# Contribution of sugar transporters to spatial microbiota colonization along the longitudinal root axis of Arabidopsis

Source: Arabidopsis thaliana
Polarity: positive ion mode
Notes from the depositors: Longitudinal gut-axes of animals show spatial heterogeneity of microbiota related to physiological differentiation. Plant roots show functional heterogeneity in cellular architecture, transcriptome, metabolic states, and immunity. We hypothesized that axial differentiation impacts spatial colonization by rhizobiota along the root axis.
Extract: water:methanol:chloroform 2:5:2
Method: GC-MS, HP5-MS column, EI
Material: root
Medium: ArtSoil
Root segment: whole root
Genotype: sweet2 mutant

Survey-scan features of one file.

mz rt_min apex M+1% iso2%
297.3 17.05 4.7e4 26 -
83.1 17.05 3.4e4 - -
97.1 17.05 3.3e4 - -
185.1 17.05 3.2e4 17 -
95.1 17.05 2.8e4 - -
81.1 17.05 2.4e4 - -
341.3 17.06 8.7e5 27 8
356.3 17.06 1.1e5 29 8
116.1 17.06 3.4e4 - -
257.2 17.06 3.3e4 25 8
187.1 17.06 3.0e4 - -
159.1 17.06 2.7e4 17 8
98.1 17.06 2.6e4 - -
143.0 17.06 2.4e4 - -
202.1 17.08 7.2e4 21 -
227.0 17.09 4.8e4 21 -
243.1 17.09 2.8e4 - -
299.1 17.10 5.8e4 26 15
315.1 17.10 3.6e4 26 28
211.0 17.10 3.2e4 17 -
128.1 17.12 2.3e4 - -
414.2 17.12 1.7e5 36 16
242.1 17.12 5.1e4 - -
156.1 17.12 3.0e4 20 12
325.1 17.12 2.5e4 35 -
183.1 17.12 2.3e4 19 11
333.1 17.20 5.1e4 36 20
103.1 17.20 2.2e4 12 -
73.1 17.29 4.6e4 - -
221.1 17.29 3.9e4 24 14
207.0 17.29 2.2e4 22 13
429.1 17.29 5.9e4 42 29
355.1 17.29 5.5e4 35 24
281.0 17.29 3.6e4 28 17
218.1 17.38 2.7e4 25 9
315.1 17.82 2.7e4 26 17
73.1 17.83 3.7e4 - -
299.1 17.83 2.5e4 26 15
73.1 17.92 7.7e4 10 -
387.1 17.92 6.2e4 33 21
247.1 17.92 2.8e4 23 10
217.1 17.92 2.6e4 - -
315.1 17.92 2.2e4 35 17
299.1 17.92 7.9e4 28 14
221.1 18.24 5.4e4 24 14
73.1 18.24 7.0e4 9 -
281.0 18.24 5.6e4 30 18
355.1 18.24 5.4e4 38 23
429.1 18.24 5.2e4 44 -
207.0 18.24 3.2e4 21 15
503.2 18.24 2.5e4 54 -
217.1 18.25 2.3e4 25 12
318.1 18.56 3.9e4 32 15
315.1 18.56 2.8e4 27 17
299.1 18.56 2.5e4 27 17
204.1 19.01 4.2e4 20 9
217.1 19.04 2.8e4 25 16
73.1 19.13 6.4e4 10 -
355.1 19.13 9.8e4 35 25
221.1 19.13 7.2e4 24 14
281.0 19.13 6.5e4 29 19
429.1 19.13 4.8e4 41 27
295.1 19.13 2.3e4 30 17
503.2 19.13 2.3e4 51 -
186.1 19.51 4.0e4 14 6
361.2 19.96 3.5e6 34 17
217.1 19.96 1.1e6 23 11
73.1 19.96 7.4e5 9 11
147.1 19.96 4.6e5 16 13
271.1 19.96 4.4e5 24 11
169.1 19.96 3.4e5 15 8
243.1 19.96 2.4e5 23 29
103.1 19.96 2.4e5 10 4
129.1 19.96 2.2e5 14 21
319.2 19.96 2.1e5 - -
191.1 19.96 1.7e5 19 11
331.1 19.96 1.0e5 34 23
204.1 19.96 1.0e5 - -
205.1 19.96 9.4e4 - -
230.1 19.96 8.9e4 - -
320.2 19.96 8.3e4 - -
189.1 19.96 7.8e4 23 -
229.1 19.96 6.6e4 - -
257.1 19.96 6.4e4 24 -
231.1 19.96 5.9e4 - -
133.0 19.96 5.8e4 15 13
157.1 19.96 5.6e4 14 16
117.0 19.96 5.5e4 11 13
305.1 19.96 4.3e4 - -
259.1 19.96 4.0e4 22 11
143.0 19.96 3.8e4 14 -
155.1 19.96 3.7e4 - -
203.1 19.96 3.6e4 - -
345.1 19.96 3.2e4 35 -
291.1 19.96 3.1e4 - -
215.1 19.96 3.1e4 - -
206.1 19.96 2.5e4 - -
347.1 19.96 2.4e4 34 24
247.1 19.96 2.4e4 20 17
306.1 19.96 2.2e4 - -
